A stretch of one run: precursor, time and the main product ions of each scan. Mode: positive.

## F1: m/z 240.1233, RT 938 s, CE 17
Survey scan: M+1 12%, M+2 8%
(102.0902,7),(103.0198,3),(114.1261,5),(159.0452,6),(217.0486,5),(235.0583,100),(236.0600,13),(237.0583,5),(240.1224,6)

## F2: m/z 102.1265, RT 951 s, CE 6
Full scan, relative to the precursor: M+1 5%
(100.0180,1),(100.0359,2),(100.0763,11),(100.1087,2),(102.1265,100)

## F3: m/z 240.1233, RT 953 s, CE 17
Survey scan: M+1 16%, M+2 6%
(102.0899,6),(114.1265,3),(124.0858,3),(159.0460,4),(217.0471,5),(235.0583,100),(236.0598,13),(237.0574,5),(240.1225,4)

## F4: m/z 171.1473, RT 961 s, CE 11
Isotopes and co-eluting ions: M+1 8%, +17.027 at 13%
(103.0196,8),(104.0224,4),(104.9998,6),(110.0669,4),(111.0427,15),(112.0743,50),(113.0049,8),(113.0767,4),(115.0205,7),(116.9983,10),(119.0145,7),(119.0459,4),(129.1012,5),(131.0140,13),(133.0295,4),(135.0093,36),(141.0350,5),(156.1366,6),(158.0612,100),(159.0457,57),(160.0493,8),(171.1475,44)

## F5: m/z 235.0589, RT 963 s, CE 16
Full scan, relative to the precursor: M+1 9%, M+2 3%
(102.0887,11),(102.9403,6),(104.9920,4),(107.0548,7),(116.0429,7),(117.9897,7),(125.0691,3),(127.0732,10),(135.0078,7),(136.0618,5),(141.0961,3),(143.0578,3),(144.0736,4),(147.0405,7),(148.0849,5),(176.0341,3),(204.0639,3),(214.1765,6),(217.0442,3),(226.0434,5),(231.0601,2),(235.0594,100)

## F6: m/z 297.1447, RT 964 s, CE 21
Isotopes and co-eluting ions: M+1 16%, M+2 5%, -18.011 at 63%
(100.0741,92),(111.0892,96),(113.1053,39),(125.0690,40),(127.0836,59),(129.0995,42),(135.0091,59),(141.1015,42),(143.1152,56),(160.1322,64),(166.0290,45),(176.0728,88),(202.0876,100),(212.0917,53),(238.1076,56),(259.1051,56),(261.1252,58),(265.1189,79),(267.1333,40),(280.1178,70),(293.1478,66),(297.1449,94)

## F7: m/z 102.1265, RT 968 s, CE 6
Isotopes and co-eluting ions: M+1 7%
(100.0215,1),(100.0813,5),(100.1086,1),(102.1263,100)

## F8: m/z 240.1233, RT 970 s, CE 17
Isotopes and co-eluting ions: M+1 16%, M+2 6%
(102.0904,5),(114.1262,6),(159.0458,5),(217.0471,7),(235.0582,100),(236.0601,16),(237.0598,3),(240.1228,5)

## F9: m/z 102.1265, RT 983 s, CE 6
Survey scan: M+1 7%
(100.0389,1),(100.0774,9),(100.1195,1),(102.1264,100)

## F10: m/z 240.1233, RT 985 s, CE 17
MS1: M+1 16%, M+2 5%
(102.0896,5),(114.1260,4),(159.0448,4),(217.0483,4),(235.0583,100),(236.0598,13),(237.0573,4),(240.1214,4)

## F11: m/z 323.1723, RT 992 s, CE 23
(100.0745,12),(102.0526,6),(113.1052,14),(115.0864,5),(121.0292,7),(125.0931,8),(126.1004,5),(127.0840,14),(128.0695,6),(179.0836,100),(180.0867,14),(202.0875,9),(238.1072,25),(240.2665,7),(247.1086,6),(265.1185,11),(279.1336,6),(302.1494,6),(307.1637,7),(308.1593,9),(320.1598,49),(321.1618,14)

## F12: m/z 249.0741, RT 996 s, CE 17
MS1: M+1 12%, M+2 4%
(100.1090,14),(106.0836,19),(108.0443,12),(109.0714,13),(114.0888,16),(116.0694,32),(124.0854,15),(125.0931,14),(127.0833,22),(131.0829,13),(133.0643,13),(159.0446,27),(163.1167,13),(185.0320,12),(186.2200,17),(218.0780,13),(221.0178,16),(223.9732,19),(238.1064,13),(242.2787,24),(246.2357,18),(249.0738,100)

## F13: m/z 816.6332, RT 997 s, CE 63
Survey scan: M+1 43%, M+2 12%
(102.0661,37),(107.0469,32),(109.1004,56),(111.0413,50),(113.1048,40),(115.0842,31),(116.1042,46),(133.0834,100),(134.1012,38),(136.0779,34),(137.0678,30),(145.0578,42),(153.0898,29),(155.0787,27),(157.0988,29),(164.9277,57),(175.1103,47),(179.1073,43),(235.0591,34),(285.1530,29),(334.1023,29),(339.8186,27)

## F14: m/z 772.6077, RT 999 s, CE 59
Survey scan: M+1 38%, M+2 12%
(102.0669,22),(105.0678,27),(109.0608,25),(109.0983,23),(113.0237,22),(116.1037,100),(117.0884,41),(123.0426,32),(124.1167,22),(131.0672,35),(131.0828,26),(133.0842,83),(133.0971,28),(135.0789,43),(135.1148,27),(163.0828,22),(164.9263,56),(199.1444,23),(209.0924,23),(277.1166,25),(294.0879,22),(378.1211,27)

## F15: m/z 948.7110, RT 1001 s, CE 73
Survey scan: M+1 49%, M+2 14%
(107.0471,61),(107.0844,88),(109.1009,80),(112.0811,54),(112.8941,64),(123.1175,58),(125.0958,54),(126.0526,61),(129.1013,66),(131.0826,66),(143.0800,88),(148.0459,64),(175.1467,51),(177.1092,65),(201.0521,61),(210.0822,54),(235.1118,53),(291.1100,53),(314.9877,100),(372.0194,71),(484.8127,54),(548.8507,53)

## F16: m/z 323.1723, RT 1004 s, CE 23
(100.0740,9),(109.0996,5),(113.1053,12),(121.0310,5),(125.0933,19),(127.0847,17),(127.1104,7),(128.0689,14),(135.0082,6),(138.1014,8),(164.9277,5),(179.0835,100),(180.0862,17),(202.0858,10),(238.1075,18),(240.2668,7),(265.1192,8),(266.1024,5),(308.1628,5),(319.1617,5),(320.1601,51),(321.1617,8)

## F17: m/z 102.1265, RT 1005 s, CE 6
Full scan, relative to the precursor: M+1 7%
(100.0180,1),(100.0779,5),(100.1109,4),(102.1263,100)

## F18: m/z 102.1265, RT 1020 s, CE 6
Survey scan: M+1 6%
(100.0761,5),(100.1107,3),(102.1265,100)

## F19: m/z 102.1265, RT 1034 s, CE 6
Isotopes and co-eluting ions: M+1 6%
(100.0788,2),(100.1087,1),(102.1264,100)

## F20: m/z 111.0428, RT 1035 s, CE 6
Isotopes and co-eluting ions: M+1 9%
(108.0408,1),(108.0797,3),(109.0502,3),(109.0749,5),(111.0429,100)

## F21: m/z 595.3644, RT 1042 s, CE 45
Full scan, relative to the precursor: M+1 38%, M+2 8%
(109.1001,4),(147.1151,19),(164.9261,5),(183.0334,4),(221.0198,7),(238.1065,4),(266.1033,7),(282.2760,6),(295.0848,30),(309.3234,6),(310.3069,98),(311.3089,23),(312.3181,4),(333.1363,100),(334.1396,22),(351.1463,45),(352.1505,7),(389.1981,12),(390.2035,7),(587.5424,7),(588.5439,5),(595.3627,26)

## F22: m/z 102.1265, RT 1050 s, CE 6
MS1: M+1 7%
(100.0805,2),(100.1096,1),(102.1264,100)

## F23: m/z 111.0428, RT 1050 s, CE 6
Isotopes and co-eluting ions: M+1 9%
(102.0342,1),(104.0309,1),(106.0520,1),(106.0625,2),(108.0558,2),(108.0790,3),(109.0503,8),(109.0766,1),(111.0425,100)

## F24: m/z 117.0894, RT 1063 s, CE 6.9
(100.0737,4),(101.0011,4),(112.0741,5),(113.0014,8),(114.0653,4),(114.0893,100),(115.0513,11),(115.1213,24)

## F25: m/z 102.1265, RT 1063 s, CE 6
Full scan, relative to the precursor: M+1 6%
(100.0194,1),(100.0775,1),(102.1265,100)

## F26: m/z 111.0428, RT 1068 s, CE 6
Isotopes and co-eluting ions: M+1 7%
(100.0180,1),(100.0740,2),(104.0681,1),(107.0583,1),(107.0703,2),(108.0411,2),(108.0789,16),(109.0205,1),(109.0505,7),(109.0770,5),(111.0425,100)

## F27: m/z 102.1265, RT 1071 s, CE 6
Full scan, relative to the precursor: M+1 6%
(100.0726,2),(102.1263,100)

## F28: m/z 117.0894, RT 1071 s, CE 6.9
(100.0215,5),(104.9977,3),(110.0334,13),(110.0590,14),(112.0732,15),(113.0035,20),(113.0718,10),(114.0500,4),(114.0627,8),(114.0893,100),(115.0502,18),(115.0841,7),(115.1210,23)

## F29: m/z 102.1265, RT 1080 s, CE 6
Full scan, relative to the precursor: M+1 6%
(100.0742,3),(100.0921,1),(102.1264,100)

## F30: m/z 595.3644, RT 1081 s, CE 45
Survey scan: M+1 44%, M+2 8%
(108.0427,6),(109.1001,6),(132.0907,7),(147.1143,18),(277.0743,7),(282.2761,8),(283.2789,7),(295.0852,37),(296.0898,6),(310.3070,56),(311.3098,13),(333.1360,100),(334.1385,15),(351.1461,29),(352.1512,12),(353.1541,5),(389.1991,20),(390.2030,7),(539.2999,9),(587.5410,6),(588.5516,5),(595.3621,24)

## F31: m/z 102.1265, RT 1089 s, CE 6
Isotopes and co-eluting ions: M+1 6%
(100.0354,1),(100.0732,1),(100.0809,1),(102.1263,100)

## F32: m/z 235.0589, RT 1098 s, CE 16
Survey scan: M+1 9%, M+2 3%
(100.1124,10),(103.0924,6),(107.0583,5),(108.0410,16),(121.1015,11),(124.0846,20),(129.0530,11),(130.0576,8),(142.1573,32),(143.1603,7),(148.0884,5),(158.0714,5),(159.0452,10),(184.0669,5),(184.2033,6),(186.2176,12),(196.0364,7),(217.0460,12),(228.0630,5),(230.1355,6),(231.0866,7),(235.0588,100)

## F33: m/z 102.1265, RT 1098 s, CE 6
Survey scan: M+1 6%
(100.0742,1),(102.1264,100)

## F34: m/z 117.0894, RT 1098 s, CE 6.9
(100.0360,6),(102.0307,4),(107.0583,9),(110.0183,10),(111.0405,5),(111.0551,5),(112.0724,16),(113.0029,9),(113.0384,5),(114.0893,100),(114.1259,7),(115.0197,11),(115.1205,28)

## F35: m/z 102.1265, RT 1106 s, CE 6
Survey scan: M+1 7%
(101.1048,1),(102.1264,100)

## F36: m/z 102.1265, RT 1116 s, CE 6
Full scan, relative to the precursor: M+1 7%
(100.0741,2),(100.1118,1),(102.1266,100)

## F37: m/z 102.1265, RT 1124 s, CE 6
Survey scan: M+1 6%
(100.0746,3),(100.1086,1),(102.1264,100)

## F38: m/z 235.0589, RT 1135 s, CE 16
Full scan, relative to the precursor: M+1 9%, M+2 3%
(100.1096,9),(102.0905,13),(104.9967,10),(108.0431,11),(109.0530,7),(124.0851,47),(129.0580,6),(136.0402,6),(140.1051,6),(142.1562,51),(143.1599,9),(148.0823,18),(159.0363,6),(162.0880,6),(177.0525,6),(186.2185,17),(201.0972,7),(209.0720,6),(226.0740,8),(231.1185,6),(232.0719,14),(235.0580,100)

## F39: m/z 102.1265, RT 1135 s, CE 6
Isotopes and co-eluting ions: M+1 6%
(100.0735,1),(102.1264,100)

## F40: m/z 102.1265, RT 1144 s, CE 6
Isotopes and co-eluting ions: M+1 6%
(100.0747,2),(100.1120,1),(102.1265,100)

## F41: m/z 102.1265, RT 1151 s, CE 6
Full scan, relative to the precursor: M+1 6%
(100.0741,1),(102.1265,100)

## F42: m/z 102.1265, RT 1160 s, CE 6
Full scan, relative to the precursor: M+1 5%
(100.0763,1),(102.1264,100)

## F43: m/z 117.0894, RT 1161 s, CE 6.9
(101.0039,17),(103.0534,9),(107.0585,24),(110.0587,28),(111.0407,16),(113.0048,24),(113.0940,5),(114.0892,100),(115.0662,20),(115.1205,28),(117.0881,30)

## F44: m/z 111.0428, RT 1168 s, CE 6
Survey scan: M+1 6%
(100.0184,1),(100.1120,1),(104.9971,1),(107.0590,7),(107.0823,4),(108.0429,4),(108.0786,20),(109.0518,5),(109.0737,10),(109.0973,1),(111.0424,100)

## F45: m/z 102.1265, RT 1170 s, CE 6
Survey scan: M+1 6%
(100.0732,1),(102.1264,100)

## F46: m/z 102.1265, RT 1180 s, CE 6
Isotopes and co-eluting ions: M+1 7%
(100.0808,1),(102.1263,100)

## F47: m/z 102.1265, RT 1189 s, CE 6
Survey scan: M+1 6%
(100.0764,1),(100.1154,1),(102.1264,100)

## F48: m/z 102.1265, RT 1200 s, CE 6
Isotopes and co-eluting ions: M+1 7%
(100.0494,1),(100.0743,1),(102.1264,100)

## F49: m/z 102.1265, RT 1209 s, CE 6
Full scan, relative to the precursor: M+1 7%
(100.0842,1),(100.1090,1),(102.1263,100)

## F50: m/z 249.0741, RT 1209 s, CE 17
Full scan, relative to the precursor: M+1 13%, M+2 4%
(108.0421,10),(114.1256,10),(116.0678,7),(124.0849,31),(125.0886,4),(127.0841,3),(130.1573,15),(142.1569,37),(143.0715,6),(143.1602,8),(184.2030,6),(186.2188,19),(201.1009,7),(202.1035,4),(218.0840,6),(221.0194,14),(242.1252,4),(242.2811,100),(243.2837,20),(244.2871,4),(247.0837,6),(249.0727,24)

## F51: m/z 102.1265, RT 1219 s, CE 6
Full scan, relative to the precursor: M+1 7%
(100.1089,1),(102.1263,100)

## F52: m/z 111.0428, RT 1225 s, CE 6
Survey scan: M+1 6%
(106.0625,1),(107.0608,2),(108.0797,20),(109.0497,6),(109.0796,11),(109.0985,2),(109.1444,2),(111.0424,100)

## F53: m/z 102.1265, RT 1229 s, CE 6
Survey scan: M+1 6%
(100.0354,1),(100.0732,1),(100.1121,1),(102.1266,100)

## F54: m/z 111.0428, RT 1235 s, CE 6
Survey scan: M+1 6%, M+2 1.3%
(107.0712,2),(108.0424,2),(108.0791,31),(109.0497,5),(109.0782,8),(111.0424,100)

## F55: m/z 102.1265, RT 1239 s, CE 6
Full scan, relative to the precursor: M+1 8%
(100.0819,1),(102.1264,100)

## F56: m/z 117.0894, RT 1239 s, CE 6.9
(101.1041,11),(106.0625,20),(108.0425,4),(108.0878,14),(110.0408,15),(110.0626,5),(111.0001,16),(111.0408,19),(112.0745,81),(113.0026,32),(114.0892,100),(114.1089,23),(114.1253,20),(115.0523,40),(115.0945,17),(115.1211,67)

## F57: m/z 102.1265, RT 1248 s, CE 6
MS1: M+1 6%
(100.0816,1),(102.1263,100)

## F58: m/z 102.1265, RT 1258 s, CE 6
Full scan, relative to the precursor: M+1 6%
(102.1265,100)

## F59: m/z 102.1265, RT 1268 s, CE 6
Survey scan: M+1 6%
(100.0740,2),(102.1264,100)

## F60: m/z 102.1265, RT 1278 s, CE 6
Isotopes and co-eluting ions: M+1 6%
(100.0751,1),(100.1102,1),(102.1264,100)

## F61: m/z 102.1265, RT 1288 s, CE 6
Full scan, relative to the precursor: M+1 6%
(100.0739,2),(102.1265,100)

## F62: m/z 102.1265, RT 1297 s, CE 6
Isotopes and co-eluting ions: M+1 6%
(101.0411,1),(102.1264,100)

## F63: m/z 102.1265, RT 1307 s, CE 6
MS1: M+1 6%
(100.0205,2),(100.0742,3),(100.1098,1),(102.1265,100)

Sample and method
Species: Homo sapiens
Mass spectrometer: Agilent 6550 QTOF
Method: HILIC positive mode
Material: follicular fluid
Sample: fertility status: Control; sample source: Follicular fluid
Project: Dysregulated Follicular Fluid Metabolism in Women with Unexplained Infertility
